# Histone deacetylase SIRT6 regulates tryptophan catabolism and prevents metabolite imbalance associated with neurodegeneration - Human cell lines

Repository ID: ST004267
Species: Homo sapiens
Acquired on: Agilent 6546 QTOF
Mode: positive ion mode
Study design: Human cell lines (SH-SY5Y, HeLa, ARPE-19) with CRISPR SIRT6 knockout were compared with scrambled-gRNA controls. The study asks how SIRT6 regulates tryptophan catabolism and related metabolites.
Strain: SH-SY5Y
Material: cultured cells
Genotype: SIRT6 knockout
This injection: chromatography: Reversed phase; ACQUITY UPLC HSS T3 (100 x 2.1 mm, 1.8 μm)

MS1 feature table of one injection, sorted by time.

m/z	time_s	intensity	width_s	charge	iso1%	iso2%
185.078	404	2.7e4	5	-	-	-
404.572	404	2.7e4	6	-	-	-
991.710	404	1.9e4	5	-	-	-
616.192	404	1.7e4	5	-	-	-
446.910	404	1.6e4	5	-	-	-
371.228	404	1.6e4	13	-	-	-
201.109	404	1.6e4	8	-	-	-
421.174	405	1.3e5	6	-	-	-
165.138	405	8.4e4	5	-	-	-
279.686	405	6.7e4	6	-	-	-
821.086	405	4.7e4	6	-	-	-
353.116	405	4.2e4	5	-	-	-
225.109	405	3.1e4	13	-	-	-
991.309	405	3.0e4	5	-	-	-
991.510	405	2.8e4	5	-	-	-
413.238	405	2.0e4	8	-	-	-
991.110	405	1.8e4	5	-	-	-
616.316	405	1.6e4	6	-	-	-
991.917	405	1.6e4	5	-	-	-
286.176	407	1.2e5	6	-	-	-
789.547	407	9.8e4	5	-	-	-
788.744	407	8.4e4	5	1	71	-
986.180	407	8.1e4	5	-	-	-
985.930	407	7.5e4	5	2	83	-
986.681	407	4.1e4	5	-	-	-
322.175	407	4.1e4	5	-	-	-
985.678	407	3.3e4	5	-	-	-
822.242	408	1.4e5	5	-	-	-
855.097	408	1.3e5	6	-	-	-
733.084	408	1.2e5	6	-	-	-
733.227	408	1.2e5	6	-	-	-
822.099	408	1.2e5	5	-	-	-
822.385	408	1.1e5	5	-	-	-
958.780	408	1.1e5	5	3	173	-
733.371	408	9.9e4	6	-	-	-
821.955	408	9.3e4	5	-	-	-
854.929	408	9.0e4	6	3	129	-
855.431	408	8.7e4	6	-	-	-
732.941	408	8.4e4	6	-	-	-
822.529	408	7.8e4	5	-	-	-
